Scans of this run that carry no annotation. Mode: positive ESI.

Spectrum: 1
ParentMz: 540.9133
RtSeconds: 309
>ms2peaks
(540.9114 23),
(382.0360 30),
(381.0310 66),
(380.0341 29),
(379.0336 100),
(354.9456 52),
(352.9464 57),
(210.0666 33),
(202.9512 30),
(152.9981 26)
//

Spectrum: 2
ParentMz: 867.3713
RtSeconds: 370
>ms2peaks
(467.3831 3),
(457.1899 3),
(455.1682 13),
(454.1718 25),
(453.1679 100),
(447.8282 3),
(437.1949 5),
(312.2868 5),
(265.2588 3),
(144.0649 3)
//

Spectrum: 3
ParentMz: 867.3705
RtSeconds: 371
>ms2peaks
(456.1754 8),
(455.1685 21),
(454.2870 8),
(454.1671 15),
(453.1683 100),
(439.2334 9),
(437.1898 28),
(373.1645 8),
(313.2791 8),
(162.1276 9)
//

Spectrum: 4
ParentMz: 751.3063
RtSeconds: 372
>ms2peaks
(615.2571 13),
(439.1990 18),
(438.2048 18),
(437.1924 100),
(371.1581 11),
(337.1045 13),
(283.1863 11),
(235.0889 10),
(184.0710 26),
(126.1156 11)
//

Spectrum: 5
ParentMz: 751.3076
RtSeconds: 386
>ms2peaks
(543.9943 10),
(439.1946 20),
(438.1971 25),
(437.1942 100),
(338.1053 19),
(337.1058 70),
(240.0435 10),
(184.0910 11),
(138.0521 9),
(119.0798 9)
//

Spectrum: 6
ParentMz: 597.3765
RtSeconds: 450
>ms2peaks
(595.3784 48),
(322.2417 25),
(321.2401 34),
(321.2014 23),
(320.2273 49),
(319.2671 24),
(319.2242 100),
(301.1432 40),
(133.0805 27),
(89.0561 22)
//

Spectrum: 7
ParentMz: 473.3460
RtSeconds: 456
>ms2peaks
(473.3455 100),
(471.0699 20),
(427.7829 20),
(361.0998 24),
(297.1298 26),
(233.1491 20),
(211.1021 21),
(193.0832 19),
(184.0718 23),
(121.0556 20)
//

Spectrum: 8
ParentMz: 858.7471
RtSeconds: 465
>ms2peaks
(579.5261 22),
(561.5042 56),
(560.5641 16),
(560.5024 100),
(322.2427 17),
(322.2079 12),
(321.2370 37),
(205.1083 14),
(204.0877 16),
(184.0723 66)
//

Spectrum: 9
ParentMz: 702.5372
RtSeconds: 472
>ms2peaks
(605.5467 20),
(419.2626 15),
(407.2785 17),
(403.2468 18),
(350.2634 20),
(339.2885 20),
(321.2400 27),
(185.0734 15),
(184.0715 100),
(133.0852 45)
//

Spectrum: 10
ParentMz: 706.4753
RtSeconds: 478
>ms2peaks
(565.5392 26),
(564.5457 31),
(563.5287 22),
(561.5349 16),
(393.2741 18),
(364.2527 17),
(339.2909 17),
(247.2070 19),
(184.0717 100),
(133.0850 16)
//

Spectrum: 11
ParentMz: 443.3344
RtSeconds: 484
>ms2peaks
(443.3352 100),
(393.2617 7),
(177.1220 7),
(162.0443 8),
(157.0677 7),
(125.0932 7),
(118.0884 7),
(107.0505 6),
(91.0483 6),
(89.0563 8)
//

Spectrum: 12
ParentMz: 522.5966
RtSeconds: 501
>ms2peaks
(522.5981 100),
(425.3969 12),
(383.3492 18),
(327.3271 17),
(264.2674 39),
(252.2665 17),
(184.0709 18),
(179.1247 12),
(173.0448 13),
(151.1518 12)
//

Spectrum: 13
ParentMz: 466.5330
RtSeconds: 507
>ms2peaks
(466.5350 100),
(355.2525 11),
(242.2803 11),
(235.1437 13),
(226.2492 12),
(194.9931 11),
(173.0788 11),
(140.0630 13),
(113.0748 11),
(103.1196 12)
//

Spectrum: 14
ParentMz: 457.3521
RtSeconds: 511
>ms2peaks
(457.3505 100),
(454.5015 13),
(325.3100 10),
(273.1519 9),
(197.1481 7),
(184.0715 11),
(175.1620 7),
(168.0801 6),
(143.9841 7),
(140.1129 7)
//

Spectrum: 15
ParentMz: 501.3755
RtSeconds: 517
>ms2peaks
(501.3717 100),
(459.2325 11),
(443.3218 11),
(442.1841 12),
(221.1894 10),
(221.1599 11),
(166.0901 10),
(153.1315 11),
(143.9791 12),
(95.0869 10)
//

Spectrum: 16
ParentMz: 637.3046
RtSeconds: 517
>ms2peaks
(637.2980 37),
(583.2521 15),
(582.2493 60),
(581.2424 100),
(525.1786 31),
(470.1225 15),
(394.0916 15),
(393.0872 61),
(339.2928 13),
(337.0226 21)
//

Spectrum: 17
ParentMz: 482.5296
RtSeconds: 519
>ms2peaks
(482.5230 100),
(480.5797 17),
(480.5133 95),
(465.3910 15),
(254.2836 19),
(228.2350 16),
(207.2034 14),
(196.2138 15),
(130.1002 16),
(97.1017 14)
//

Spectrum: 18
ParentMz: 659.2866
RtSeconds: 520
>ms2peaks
(659.2854 100),
(655.4869 28),
(520.5022 36),
(502.4953 23),
(381.2798 23),
(311.2602 19),
(264.2629 33),
(235.1647 21),
(198.0894 20),
(144.0648 20)
//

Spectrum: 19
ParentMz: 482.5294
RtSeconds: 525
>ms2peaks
(482.5347 100),
(480.5198 55),
(258.2836 16),
(214.2590 15),
(199.1432 15),
(189.0933 18),
(184.0657 16),
(173.1657 20),
(145.0978 15),
(116.1052 19)
//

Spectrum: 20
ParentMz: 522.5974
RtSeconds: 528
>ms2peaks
(522.5958 100),
(383.2035 4),
(381.3380 4),
(270.3145 5),
(270.2802 4),
(229.1321 4),
(220.0614 4),
(159.8099 4),
(155.0091 5),
(127.1066 4)
//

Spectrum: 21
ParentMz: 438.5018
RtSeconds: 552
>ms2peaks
(438.5018 100),
(387.3432 15),
(300.2794 15),
(297.2558 17),
(214.2469 22),
(214.1858 15),
(201.1309 15),
(193.1186 15),
(184.0724 28),
(98.9834 19)
//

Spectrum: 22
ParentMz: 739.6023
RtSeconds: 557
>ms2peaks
(601.5139 9),
(600.5061 8),
(599.4989 8),
(382.2999 29),
(381.3427 8),
(381.2973 100),
(186.0762 8),
(185.0732 9),
(184.0725 61),
(164.0062 11)
//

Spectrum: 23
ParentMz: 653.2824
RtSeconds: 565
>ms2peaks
(653.2778 43),
(598.2130 18),
(597.2177 74),
(541.1602 25),
(409.0627 27),
(286.3114 18),
(283.2831 16),
(282.2793 45),
(265.2722 55),
(264.2671 100)
//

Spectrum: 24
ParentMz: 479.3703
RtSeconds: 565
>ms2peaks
(479.3773 57),
(464.5196 100),
(433.3632 40),
(419.3525 93),
(417.3338 40),
(258.2784 55),
(254.2832 99),
(227.1299 43),
(124.0851 41),
(101.0618 48)
//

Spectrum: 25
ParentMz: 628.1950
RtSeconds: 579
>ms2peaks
(429.0929 31),
(371.1024 45),
(357.0687 40),
(356.0702 79),
(355.0701 100),
(299.0624 83),
(285.0116 35),
(281.0524 43),
(223.0654 44),
(149.0433 31)
//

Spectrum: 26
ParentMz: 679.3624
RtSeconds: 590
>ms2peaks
(643.2899 20),
(621.3056 53),
(565.2519 41),
(537.4954 29),
(509.1805 100),
(335.1758 38),
(279.1161 29),
(271.2045 22),
(224.0565 22),
(223.0570 21)
//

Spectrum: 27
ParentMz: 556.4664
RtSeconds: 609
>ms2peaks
(554.5510 41),
(510.5676 22),
(509.5518 41),
(508.5462 75),
(311.2958 100),
(267.1561 20),
(254.2418 29),
(207.1348 21),
(99.1239 24),
(80.0549 23)
//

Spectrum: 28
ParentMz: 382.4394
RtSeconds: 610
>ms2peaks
(382.4370 100),
(285.1800 17),
(214.2489 19),
(184.0698 27),
(181.0908 18),
(152.1563 17),
(121.0990 22),
(95.0858 19),
(81.0665 16),
(79.0513 16)
//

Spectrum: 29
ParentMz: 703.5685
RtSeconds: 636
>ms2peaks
(700.6633 7),
(605.5551 7),
(563.4918 9),
(364.2606 8),
(340.2909 7),
(339.2902 15),
(337.2742 8),
(265.2428 7),
(185.0765 12),
(184.0723 100)
//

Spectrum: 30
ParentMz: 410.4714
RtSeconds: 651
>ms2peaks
(410.4745 100),
(264.2672 24),
(242.2814 18),
(221.1843 14),
(107.0958 15),
(107.0814 13),
(107.0550 13),
(98.0719 17),
(95.0824 32),
(93.0708 17)
//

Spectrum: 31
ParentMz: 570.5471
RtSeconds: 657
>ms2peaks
(568.5788 26),
(456.8505 16),
(405.3689 18),
(396.9168 16),
(312.2939 43),
(311.2950 100),
(255.2892 18),
(124.0853 19),
(120.9134 16),
(97.1038 15)
//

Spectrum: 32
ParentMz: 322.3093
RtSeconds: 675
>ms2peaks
(322.3079 100),
(304.2395 9),
(278.1276 8),
(275.2377 8),
(267.1361 10),
(218.1955 8),
(159.0667 9),
(153.1278 9),
(137.0935 8),
(123.1110 9)
//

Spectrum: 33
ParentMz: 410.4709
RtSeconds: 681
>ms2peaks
(410.4695 100),
(340.1598 12),
(248.1391 12),
(242.2838 13),
(186.2171 18),
(175.1088 13),
(142.0319 14),
(138.1382 12),
(121.1077 12),
(81.0736 12)
//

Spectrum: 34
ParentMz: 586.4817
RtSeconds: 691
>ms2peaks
(586.4830 100),
(584.6048 6),
(449.4163 6),
(326.3277 7),
(325.3213 39),
(309.2956 17),
(308.2947 82),
(307.3142 10),
(299.3118 6),
(111.0947 6)
//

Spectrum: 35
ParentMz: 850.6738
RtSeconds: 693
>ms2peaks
(850.6680 100),
(672.1566 14),
(662.6104 13),
(416.0593 15),
(358.3051 14),
(292.2696 13),
(245.2232 16),
(204.0819 14),
(184.0731 15),
(124.0923 14)
//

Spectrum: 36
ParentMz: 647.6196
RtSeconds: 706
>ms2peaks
(647.6220 43),
(645.5300 28),
(587.5311 21),
(585.4758 18),
(509.4514 38),
(282.2771 32),
(264.2667 100),
(262.2519 18),
(123.1155 17),
(85.0997 18)
//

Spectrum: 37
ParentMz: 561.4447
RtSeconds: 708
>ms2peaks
(561.4398 55),
(559.4773 65),
(559.3719 61),
(503.4390 63),
(327.4066 35),
(309.3199 39),
(308.2926 83),
(299.3054 51),
(282.2800 100),
(95.0849 57)
//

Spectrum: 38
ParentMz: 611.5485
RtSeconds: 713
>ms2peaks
(611.5485 100),
(609.4200 16),
(452.4630 18),
(311.2901 20),
(273.0790 17),
(166.0920 16),
(137.0634 16),
(131.0839 15),
(101.0690 15),
(90.0589 16)
//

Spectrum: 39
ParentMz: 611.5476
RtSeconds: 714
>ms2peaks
(611.5488 100),
(609.6248 22),
(609.5822 17),
(608.5076 25),
(493.5554 16),
(343.1879 16),
(336.3289 22),
(311.2942 30),
(310.3238 18),
(133.1012 18)
//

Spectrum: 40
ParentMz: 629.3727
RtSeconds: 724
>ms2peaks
(629.3683 100),
(627.4938 26),
(319.2672 37),
(314.2788 25),
(288.2529 22),
(268.8673 21),
(229.8003 26),
(176.0834 25),
(174.8379 20),
(105.0666 21)
//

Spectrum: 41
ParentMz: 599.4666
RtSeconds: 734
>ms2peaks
(599.4634 100),
(579.5819 13),
(551.4620 16),
(322.2451 13),
(311.2948 24),
(264.2650 14),
(132.1040 15),
(118.0844 17),
(101.0214 12),
(95.0813 10)
//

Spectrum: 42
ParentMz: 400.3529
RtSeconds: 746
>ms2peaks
(400.3551 100),
(398.1598 14),
(384.3276 13),
(317.2493 15),
(283.2581 12),
(259.1906 14),
(171.7995 13),
(118.0880 13),
(106.0652 14),
(91.0538 12)
//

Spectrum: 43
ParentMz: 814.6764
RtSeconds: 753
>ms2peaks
(797.6570 17),
(635.6209 18),
(618.6183 12),
(617.6072 15),
(616.5991 38),
(604.6040 16),
(511.4850 12),
(282.2813 24),
(264.2675 55),
(184.0727 100)
//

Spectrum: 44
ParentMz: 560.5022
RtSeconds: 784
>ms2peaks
(560.5040 100),
(558.5615 3),
(557.5770 4),
(517.3103 3),
(307.1635 3),
(306.2771 7),
(207.2211 3),
(203.1096 3),
(149.0246 3),
(107.0815 3)
//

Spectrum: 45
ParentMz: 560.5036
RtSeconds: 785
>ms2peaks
(560.5035 100),
(558.5579 4),
(557.5806 5),
(557.4838 4),
(505.7885 4),
(467.8276 4),
(306.2816 5),
(135.1391 4),
(130.1552 4),
(127.0892 4)
//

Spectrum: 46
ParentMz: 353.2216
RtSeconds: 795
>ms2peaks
(254.1399 13),
(231.1395 14),
(231.1266 17),
(230.1398 100),
(148.0865 49),
(148.0578 9),
(124.0863 24),
(107.0564 10),
(89.0545 10),
(84.0559 9)
//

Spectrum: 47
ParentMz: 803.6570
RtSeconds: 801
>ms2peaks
(661.6054 9),
(554.3118 6),
(531.3281 6),
(519.6675 7),
(354.3618 6),
(264.2733 11),
(242.8386 7),
(185.0735 19),
(184.0725 100),
(161.0967 6)
//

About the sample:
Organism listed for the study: Pseudomonas aeruginosa group
Mass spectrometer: maXis
Sample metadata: health: cystic fibrosis; material: sputum culture in artificial CF medium; setting: pH 7.5
Dataset: WinCF pH Experiments
